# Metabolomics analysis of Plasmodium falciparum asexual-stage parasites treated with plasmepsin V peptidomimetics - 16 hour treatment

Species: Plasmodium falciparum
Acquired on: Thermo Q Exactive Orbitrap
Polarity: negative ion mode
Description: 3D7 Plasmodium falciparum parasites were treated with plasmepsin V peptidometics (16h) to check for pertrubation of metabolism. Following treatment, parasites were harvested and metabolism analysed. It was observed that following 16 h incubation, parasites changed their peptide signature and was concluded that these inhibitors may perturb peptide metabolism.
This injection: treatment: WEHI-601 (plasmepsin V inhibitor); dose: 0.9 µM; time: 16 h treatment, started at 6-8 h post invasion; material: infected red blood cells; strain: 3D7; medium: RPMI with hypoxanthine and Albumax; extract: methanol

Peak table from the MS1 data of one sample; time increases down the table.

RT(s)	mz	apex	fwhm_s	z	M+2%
836	466.587	8.5e4	11	-	-
836	628.429	6.5e4	9	-	-
836	246.832	5.5e4	8	-	-
837	208.935	1.6e5	10	-	-
837	556.492	1.3e5	11	-	-
837	248.054	1.1e5	20	-	-
837	89.024	9.9e4	5	-	-
837	312.734	6.4e4	6	-	-
837	338.689	6.3e4	14	-	-
838	406.629	2.4e5	14	-	-
838	482.559	2.2e5	14	-	-
838	96.977	1.2e5	17	-	-
838	99.970	1.0e5	27	-	-
838	208.858	7.4e4	7	-	-
838	468.583	6.4e4	11	-	-
838	210.855	5.7e4	25	-	-
838	708.353	5.6e4	7	-	-
838	244.787	5.5e4	8	-	-
838	538.523	5.3e4	11	-	-
838	990.110	5.3e4	5	-	-
839	330.077	2.3e5	17	-	-
839	480.562	1.8e5	11	-	-
839	410.624	1.6e5	13	-	-
839	98.974	1.5e5	32	-	-
839	278.055	1.1e5	14	-	-
839	329.153	9.8e4	17	-	-
839	464.590	6.7e4	14	-	-
839	334.072	6.3e4	12	-	-
839	634.421	6.0e4	7	-	-
839	412.622	5.9e4	9	-	-
839	134.943	5.9e4	5	-	-
839	478.566	5.5e4	10	-	-
840	246.057	2.8e5	28	1	-
840	186.829	2.3e5	21	-	-
840	418.112	1.3e5	13	-	-
840	404.632	1.1e5	15	-	-
840	632.423	8.2e4	10	-	-
840	210.932	7.2e4	10	-	-
840	249.109	5.8e4	10	-	-
840	1006.082	5.6e4	8	-	-
841	408.627	2.9e5	14	-	-
841	336.692	2.8e5	15	-	-
841	347.076	1.4e5	13	-	-
841	262.759	1.3e5	18	-	-
841	558.490	1.2e5	10	-	-
841	554.495	1.1e5	7	-	-
841	630.426	7.8e4	11	-	-
841	1004.085	7.0e4	9	-	-
841	560.488	6.8e4	8	-	-
841	394.651	6.1e4	12	-	-
841	149.009	5.4e4	29	-	-
842	484.556	1.6e5	11	-	-
842	168.025	1.3e5	9	-	-
842	486.554	7.8e4	13	-	-
842	704.359	7.5e4	9	-	-
842	706.356	6.7e4	11	-	-
843	310.114	7.0e4	9	-	-
844	239.077	1.6e5	25	-	-
844	264.138	1.0e5	21	-	-
844	132.868	3.5e5	41	-	-
844	215.061	2.6e5	15	-	-
844	512.760	9.6e4	7	-	-
844	175.061	9.3e4	17	-	-
845	362.898	1.9e5	16	-	-
845	96.963	1.3e5	27	-	-
845	218.067	1.1e5	12	-	-
845	203.984	1.1e5	10	-	-
845	597.388	7.8e4	11	-	-
846	174.829	1.4e5	10	-	-
846	263.017	8.8e4	11	-	-
847	134.865	3.4e5	39	-	-
847	169.834	2.4e5	13	-	-
847	288.966	2.4e5	15	-	-
847	172.831	2.3e5	14	-	-
847	97.973	1.9e5	32	-	-
847	389.834	1.3e5	8	-	-
847	371.218	9.7e4	7	-	-
847	108.906	5.7e4	12	-	-
848	168.036	2.0e5	13	-	-
848	168.836	2.0e5	12	-	-
848	290.963	1.9e5	15	-	-
848	395.096	1.9e5	14	-	-
848	167.837	1.8e5	13	-	-
848	113.952	1.1e5	7	-	-
848	397.094	9.7e4	7	-	-
848	565.831	9.6e4	9	-	-
848	131.054	8.6e4	12	-	-
849	92.933	2.7e5	30	-	-
849	382.008	2.1e5	11	-	-
849	493.894	2.0e5	11	-	-
849	313.904	1.3e5	11	-	-
849	317.898	8.0e4	9	-	-
849	193.035	5.2e4	15	-	-
850	364.895	2.0e5	15	-	-
850	171.832	1.3e5	7	-	-
850	366.893	9.7e4	11	-	-
851	214.993	3.5e5	7	-	-
851	215.005	3.0e5	12	-	-
851	491.897	2.1e5	9	-	-
851	419.963	2.0e5	15	-	-
851	96.980	1.3e5	4	-	-
851	315.902	1.3e5	11	-	-
851	567.828	1.3e5	7	-	-
851	216.989	1.1e5	5	-	-
851	328.059	1.1e5	7	-	-
851	96.958	9.7e4	7	-	-
851	134.944	9.6e4	13	-	-
851	453.942	9.1e4	6	-	-
851	100.971	8.4e4	7	-	-
852	132.946	2.2e5	15	-	-
852	663.088	1.0e5	10	-	-
852	112.986	9.2e4	19	-	-
852	383.101	9.0e4	5	-	-
852	353.857	9.0e4	8	-	-
852	420.035	8.3e4	11	-	-
852	238.801	7.9e4	7	-	-
853	367.106	1.9e5	15	-	-
853	279.925	1.2e5	11	-	-
853	216.994	9.0e4	7	-	-
853	245.043	7.0e4	20	-	-
853	495.893	6.3e4	8	-	-
854	252.989	9.2e4	10	-	-
854	322.744	8.6e4	11	-	-
854	288.066	7.2e4	14	-	-
855	205.992	2.7e5	13	-	-
855	215.073	1.5e5	5	-	-
855	277.927	1.4e5	10	-	-
855	192.968	8.6e4	10	-	-
855	234.882	8.3e4	12	-	-
855	366.110	7.6e4	8	-	-
855	243.948	6.9e4	12	-	-
855	254.078	6.8e4	7	-	-
855	613.162	6.4e4	10	-	-
855	351.860	5.9e4	8	-	-
856	241.951	1.7e5	12	-	-
856	246.814	1.5e5	18	-	-
856	144.946	9.2e4	9	-	-
856	153.036	9.0e4	8	-	-
856	219.978	7.2e4	9	-	-
857	310.127	2.9e5	13	-	-
857	188.057	1.4e5	16	-	-
857	96.959	1.2e5	5	-	-
857	306.018	1.1e5	5	-	-
857	228.039	5.5e4	9	-	-
857	304.778	5.2e4	8	-	-
858	172.882	2.2e5	21	-	-
858	168.043	1.6e5	15	-	-
858	248.811	1.6e5	14	-	-
858	267.974	1.5e5	13	-	-
858	313.129	6.1e4	10	-	-
859	174.879	1.4e5	13	-	-
859	220.033	1.1e5	8	-	-
859	384.726	7.2e4	8	-	-
859	227.995	6.7e4	11	-	-
859	302.781	5.2e4	10	-	-
859	186.029	7.4e4	11	-	-
860	155.066	2.2e5	28	-	-
860	230.845	1.8e5	9	-	-
860	223.985	1.3e5	10	-	-
860	381.989	1.2e5	13	-	-
860	272.838	1.2e5	13	-	-
860	305.930	7.2e4	8	-	-
860	372.794	7.1e4	11	-	-
860	386.724	6.6e4	6	-	-
860	412.748	6.1e4	8	-	-
860	190.892	5.4e4	7	-	-
861	228.848	2.8e5	12	-	-
861	310.794	2.1e5	10	-	-
861	312.792	1.3e5	10	-	-
861	250.093	7.9e4	15	-	-
861	367.931	5.2e4	8	-	-
862	87.009	7.7e4	20	-	-
862	116.950	6.7e4	5	-	-
862	274.835	6.7e4	15	-	-
862	254.019	5.4e4	13	-	-
863	381.969	1.5e5	10	-	-
863	122.985	8.8e4	10	-	-
863	152.012	8.0e4	10	-	-
863	410.750	7.2e4	10	-	-
863	218.007	7.2e4	13	-	-
863	144.976	6.7e4	14	-	-
863	116.968	5.7e4	9	-	-
863	344.016	5.7e4	12	-	-
863	366.760	5.6e4	5	-	-
864	282.015	1.7e5	12	-	-
864	448.705	6.0e4	8	-	-
864	116.976	5.5e4	9	-	-
865	192.018	2.5e5	22	-	-
865	196.926	1.6e5	14	-	-
866	256.236	1.0e5	38	-	-
866	115.077	5.5e4	10	-	-
868	574.686	7.0e4	14	-	-
868	712.600	5.3e4	5	-	-
869	304.115	1.6e5	14	-	-
869	674.644	9.0e4	17	-	-
869	116.973	8.6e4	9	-	-
869	140.919	7.8e4	13	-	-
869	116.943	5.5e4	13	-	-
870	261.073	2.4e5	14	-	-
870	110.985	1.5e5	14	-	-
870	260.980	9.2e4	15	-	-
870	247.985	7.2e4	17	-	-
870	612.643	6.5e4	13	-	-
870	142.917	5.6e4	14	-	-
871	246.062	2.3e5	16	1	-
871	534.256	9.2e4	15	-	-
871	116.970	8.5e4	9	-	-
871	576.685	5.3e4	17	-	-
872	759.425	6.3e4	14	1	-
872	358.800	5.7e4	4	-	-
873	116.951	1.0e5	19	-	-
873	757.425	6.2e4	14	-	-
873	119.050	5.3e4	17	-	-
874	123.902	2.2e5	131	-	-
874	258.982	1.0e5	17	-	-
874	736.645	6.4e4	12	-	-
874	160.936	6.4e4	14	-	-
875	459.826	1.8e5	15	-	-
875	285.050	1.3e5	13	-	-
875	100.986	9.0e4	33	-	-
875	461.824	7.7e4	10	-	-
875	621.785	6.0e4	13	-	-
875	759.699	5.8e4	11	-	-
876	531.255	3.5e5	17	1	104
876	321.131	2.3e5	15	1	-
876	383.914	7.9e4	14	-	-
876	515.793	5.9e4	8	-	-
876	146.070	5.4e4	8	-	-
876	169.098	5.3e4	21	-	-
876	421.870	3.3e5	14	-	-
876	326.109	2.2e5	10	-	-
876	521.826	8.7e4	14	-	-
876	559.783	8.4e4	14	-	-
876	597.739	7.6e4	8	-	-
876	598.385	7.3e4	7	-	-
876	294.180	7.1e4	7	-	-
876	284.961	5.6e4	9	-	-
877	369.011	2.5e5	10	1	29
877	406.967	1.7e5	11	-	-
877	423.868	1.2e5	11	-	-
877	335.129	9.1e4	25	-	-
877	141.974	8.7e4	6	-	-
877	365.069	8.1e4	11	-	-
877	506.922	5.6e4	8	-	-
877	305.940	5.4e4	10	-	-
878	102.056	3.3e5	13	-	-
878	125.900	1.5e5	73	-	-
878	285.956	1.1e5	13	-	-
878	168.028	8.9e4	15	-	-
878	544.879	6.3e4	8	-	-
878	233.103	5.9e4	7	-	-
878	659.740	5.7e4	12	-	-
878	582.085	5.4e4	8	-	-
879	146.056	1.7e5	11	-	-
879	281.979	1.6e5	13	-	-
879	166.023	1.5e5	38	-	-
879	293.979	8.0e4	9	-	-
879	311.169	7.1e4	26	-	-
879	342.000	6.2e4	6	-	-
880	402.021	2.2e5	13	-	-
880	377.880	1.4e5	14	-	-
880	147.043	1.1e5	14	-	-
880	366.109	9.1e4	19	-	-
880	741.503	8.1e4	55	-	-
880	368.109	6.8e4	4	-	-
880	267.963	6.5e4	13	-	-
880	359.086	6.0e4	4	-	-
880	366.066	5.9e4	8	-	-
881	330.071	3.2e5	10	1	-
881	116.945	8.1e4	12	-	-
881	300.049	6.7e4	8	-	-
881	379.956	6.5e4	13	-	-
881	95.014	6.3e4	5	-	-
881	539.933	5.2e4	4	-	-
882	211.002	2.2e5	14	-	-
882	405.983	1.7e5	10	-	-
882	146.024	1.5e5	6	-	-
882	238.937	1.3e5	23	-	-
882	85.030	9.9e4	19	-	-
882	129.039	9.5e4	13	-	-
882	125.025	8.1e4	13	-	-
882	100.965	7.1e4	20	-	-
882	219.010	7.0e4	7	-	-
883	131.035	2.8e5	25	-	-
883	170.970	2.4e5	22	-	-
883	368.027	2.4e5	9	-	-
883	145.052	1.8e5	5	-	-
883	128.960	1.6e5	19	-	-
883	356.904	1.3e5	18	-	-
883	256.947	1.3e5	11	-	-
883	334.838	1.2e5	19	-	-
883	98.949	9.3e4	20	-	-
883	456.860	8.0e4	8	-	-
883	616.839	6.8e4	15	-	-
883	294.903	5.8e4	11	-	-
884	397.076	2.4e5	12	-	-
884	116.975	1.3e5	9	-	-
884	277.033	1.0e5	11	-	-
884	87.009	9.0e4	11	-	-
884	239.077	6.8e4	7	-	-
884	516.881	6.8e4	14	-	-
884	505.939	5.9e4	7	-	-
885	367.105	3.3e5	20	-	-
885	218.991	2.6e5	20	-	-
885	149.046	2.1e5	32	-	-
885	188.981	1.4e5	19	-	-
885	154.975	1.3e5	19	-	-
885	320.823	1.0e5	12	-	-
885	114.980	8.5e4	10	-	-
885	316.968	8.2e4	10	-	-
885	716.796	7.0e4	8	-	-
885	193.123	6.4e4	10	-	-
885	398.914	6.1e4	7	-	-
885	383.065	5.2e4	12	-	-
886	363.081	3.0e5	11	1	-
886	126.980	1.9e5	18	-	-
886	416.925	1.8e5	19	-	-
886	401.037	1.5e5	11	-	-
886	145.043	1.4e5	6	-	-
886	141.968	1.1e5	15	-	-
886	193.035	1.0e5	19	-	-
886	187.002	9.0e4	15	-	-
886	337.054	8.9e4	9	-	-
886	435.032	8.9e4	12	-	-
886	254.968	7.1e4	12	-	-
886	162.049	6.7e4	11	-	-
886	436.870	6.6e4	10	-	-
886	385.147	6.1e4	7	-	-
886	296.882	5.6e4	9	-	-
887	243.039	2.1e5	10	-	-
887	396.838	1.1e5	18	-	-
887	341.016	1.0e5	11	-	-
887	199.001	9.1e4	11	-	-
887	273.049	8.1e4	8	-	-
887	596.755	7.5e4	18	-	-
887	654.793	6.3e4	7	-	-
888	597.398	3.0e5	18	1	-
888	279.012	2.5e5	21	-	-
888	266.872	9.3e4	16	-	-
888	375.010	8.1e4	11	-	-
888	322.839	7.8e4	10	-	-
888	152.535	7.7e4	6	-	-
888	292.995	6.6e4	8	-	-
888	298.958	6.3e4	7	-	-
889	255.039	1.9e5	8	-	-
889	823.567	1.4e5	16	1	-
889	266.979	1.4e5	9	-	-
889	354.924	8.6e4	13	-	-
889	136.999	8.5e4	33	-	-
889	303.060	7.3e4	9	-	-
889	440.972	6.2e4	10	-	-
890	146.059	2.9e5	23	-	-
890	193.065	1.8e5	15	-	-
890	227.008	1.5e5	14	-	-
890	272.089	1.0e5	17	-	-
890	336.914	7.5e4	11	-	-
890	304.956	6.6e4	8	-	-
891	404.999	2.6e5	9	-	-
891	444.931	1.2e5	14	-	-
891	384.929	1.1e5	13	-	-
891	460.841	8.6e4	13	-	-
891	658.757	6.6e4	8	-	-
892	145.074	2.7e5	13	-	-
892	520.842	2.4e5	14	-	-
892	125.036	9.9e4	15	-	-
892	167.044	9.5e4	10	-	-
892	504.955	8.7e4	6	-	-
892	720.758	7.7e4	13	-	-
892	101.061	6.0e4	4	-	-
892	376.896	2.6e5	13	-	-
892	422.885	2.1e5	13	-	-
892	482.886	1.6e5	15	-	-
892	620.799	1.3e5	12	-	-
892	145.084	1.3e5	6	-	-
892	109.041	1.1e5	14	-	-
892	558.799	8.6e4	14	-	-
892	682.801	8.5e4	7	-	-
892	316.055	7.8e4	9	-	-
892	354.011	7.4e4	13	-	-
892	782.758	6.4e4	10	-	-
892	622.799	6.0e4	8	-	-
893	160.962	9.6e4	10	-	-
893	484.885	6.3e4	14	-	-
893	560.795	6.2e4	10	-	-
893	391.967	6.0e4	8	-	-
893	355.032	5.4e4	10	-	-
893	383.934	5.2e4	9	-	-
894	458.841	2.6e5	14	-	-
894	522.840	1.1e5	11	-	-
894	378.895	7.1e4	11	-	-
894	171.139	6.8e4	12	-	-
894	820.716	6.7e4	9	-	-
894	115.076	5.6e4	14	-	-
895	97.984	1.3e5	12	-	-
895	582.843	9.3e4	12	-	-
895	284.267	8.0e4	13	-	-
895	145.042	7.7e4	6	-	-
895	514.808	7.5e4	12	-	-
895	758.714	5.9e4	9	-	-
896	740.502	2.9e5	208	-	-
